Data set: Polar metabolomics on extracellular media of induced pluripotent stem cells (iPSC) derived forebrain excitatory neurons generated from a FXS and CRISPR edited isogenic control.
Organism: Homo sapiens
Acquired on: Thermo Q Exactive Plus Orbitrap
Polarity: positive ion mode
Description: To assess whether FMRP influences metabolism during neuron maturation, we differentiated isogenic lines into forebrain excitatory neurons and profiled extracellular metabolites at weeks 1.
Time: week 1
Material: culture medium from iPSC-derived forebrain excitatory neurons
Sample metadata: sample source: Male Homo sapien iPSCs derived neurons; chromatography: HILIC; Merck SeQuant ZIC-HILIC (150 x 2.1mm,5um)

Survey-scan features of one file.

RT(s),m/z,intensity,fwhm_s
377,186.112,5.0e5,36
378,115.087,7.4e5,32
378,112.087,7.1e5,39
378,146.060,4.9e5,16
380,131.118,3.9e6,39
380,88.076,3.0e6,42
380,136.062,2.0e6,19
380,147.113,1.1e6,36
380,127.087,9.2e5,43
380,73.077,8.4e5,23
380,98.072,7.9e5,30
380,107.061,6.6e5,39
380,125.071,5.9e5,10
380,111.056,5.2e5,39
380,169.076,5.0e5,27
380,144.982,4.4e5,35
381,128.954,4.9e5,16
384,72.081,5.6e6,6
386,95.061,7.6e5,46
386,176.092,4.8e5,17
387,104.071,1.1e6,45
387,130.086,5.1e5,22
388,128.071,1.2e6,6
388,194.085,9.5e5,48
388,232.118,7.2e5,30
390,239.106,9.8e7,6
390,212.095,2.4e7,52
390,261.088,6.4e6,6
390,120.081,5.2e6,6
390,171.113,3.7e6,58
390,168.069,1.6e6,10
390,144.982,6.5e5,4
390,470.143,5.6e5,6
393,72.079,5.4e5,6
394,129.102,8.7e5,17
394,162.050,5.5e5,17
396,123.103,7.6e5,14
397,118.086,2.1e8,16
397,72.081,1.1e8,6
397,119.090,1.2e7,14
397,128.071,3.4e6,13
398,174.076,9.7e6,13
398,159.113,9.0e5,16
398,80.050,6.2e5,31
398,76.095,5.2e5,13
401,308.134,1.1e6,13
401,117.068,5.9e5,6
403,70.066,1.9e7,6
403,113.108,1.4e6,17
403,342.118,7.8e5,16
403,218.040,4.5e5,21
408,71.069,3.7e6,7
408,116.065,2.0e6,16
408,116.030,1.0e6,9
408,117.077,8.0e5,21
410,138.053,1.5e6,17
410,116.079,1.2e6,14
410,116.062,1.1e6,14
410,116.080,8.5e5,11
411,368.166,2.8e6,11
411,160.034,1.8e6,13
411,310.107,1.4e6,11
411,384.144,1.3e6,13
411,192.576,9.4e5,11
411,445.164,5.7e5,37
411,390.148,4.9e5,13
411,327.158,4.7e5,29
413,116.071,8.6e8,20
413,70.066,6.1e7,10
413,117.074,5.0e7,20
413,234.077,5.2e6,72
413,156.042,8.8e5,13
414,70.066,6.1e7,16
414,198.089,6.6e5,17
414,98.060,4.9e5,16
414,130.123,4.3e5,26
416,116.076,4.9e6,11
416,116.077,2.3e6,14
416,116.064,2.2e6,7
416,121.087,2.1e6,19
416,157.097,1.6e6,20
416,116.112,1.2e6,7
417,250.051,1.8e6,47
417,140.068,1.6e6,21
417,90.092,1.3e6,39
417,283.132,7.3e5,19
418,123.044,1.0e6,17
418,147.044,6.3e5,14
418,473.165,5.4e5,14
420,136.076,2.8e6,16
420,165.055,2.2e6,16
420,116.060,9.6e5,20
420,116.085,7.4e5,23
420,119.049,6.8e5,16
421,240.095,1.1e7,14
421,182.081,6.8e6,17
421,262.077,8.7e5,19
421,451.183,4.5e5,14
423,201.087,9.4e5,19
423,256.069,7.6e5,14
423,147.076,6.3e5,16
424,218.113,1.2e7,16
424,117.068,1.8e6,9
424,130.050,6.1e5,20
427,86.097,1.7e6,9
430,122.081,3.4e6,14
430,131.118,1.5e6,17
433,104.071,1.1e6,74
434,113.108,7.6e5,28
434,95.061,6.1e5,7
436,115.087,4.8e5,17
437,162.112,8.9e7,16
437,128.954,6.3e5,13
437,139.018,5.5e5,30
440,98.072,4.3e5,25
441,123.040,8.4e5,39
441,95.061,6.4e5,10
443,166.053,5.4e5,13
444,116.071,3.2e8,6
444,70.066,2.7e7,9
444,239.106,2.3e7,6
444,117.074,1.9e7,6
444,72.081,1.0e7,6
444,132.102,9.5e6,6
444,74.097,7.8e6,12
444,86.097,5.4e6,6
444,88.076,5.0e6,22
444,354.169,4.2e6,7
444,261.087,3.0e6,6
444,166.086,2.7e6,6
444,182.081,2.1e6,6
444,218.113,2.1e6,6
444,120.081,1.8e6,6
444,131.118,1.8e6,15
444,206.104,1.7e6,68
444,194.118,1.6e6,150
444,130.159,1.3e6,61
444,144.982,1.1e6,6
444,155.154,9.6e5,6
444,121.087,8.2e5,6
444,188.070,7.7e5,6
444,100.112,6.8e5,23
444,165.054,6.8e5,6
444,205.097,5.2e5,7
444,186.112,5.0e5,6
444,146.980,4.8e5,6
444,101.108,4.4e5,49
449,136.062,1.6e6,13
449,115.087,5.1e5,59
452,95.061,1.0e6,9
453,297.111,6.6e5,12
455,168.077,1.4e7,10
456,294.118,9.6e6,12
456,380.166,7.5e5,12
456,276.108,5.1e5,12
457,189.123,6.9e5,28
459,116.071,1.0e8,6
459,74.097,6.3e6,25
459,239.106,4.8e6,6
459,132.102,3.4e6,30
459,113.108,6.0e5,6
459,218.113,4.4e5,6
462,120.066,7.9e5,6
462,264.108,4.8e5,13
465,282.118,4.0e6,13
466,205.068,1.9e6,13
466,146.081,4.8e5,32
469,74.061,3.6e6,6
472,304.100,1.3e6,13
473,164.029,1.0e6,25
475,121.069,4.0e6,7
475,146.081,6.4e5,16
475,120.061,4.9e5,7
475,97.076,4.4e5,17
476,194.085,9.4e5,26
476,120.070,6.4e5,13
476,120.061,6.0e5,16
476,86.060,5.9e5,7
478,212.095,2.8e7,43
479,120.066,9.7e7,13
479,74.061,2.6e7,12
479,102.055,2.5e7,13
479,203.052,6.7e5,23
479,125.071,4.9e5,20
481,297.111,1.1e6,13
481,132.077,9.8e5,4
482,121.069,3.6e6,7
482,106.087,1.4e6,12
482,140.068,7.2e5,26
482,292.102,5.9e5,13
483,132.102,2.1e6,6
485,234.077,1.3e7,29
486,168.069,1.4e6,45
486,111.056,8.0e5,10
488,132.066,3.1e7,13
488,74.097,4.6e6,22
488,86.061,3.7e6,13
488,250.051,2.0e6,43
488,258.110,1.5e6,12
488,83.061,8.2e5,12
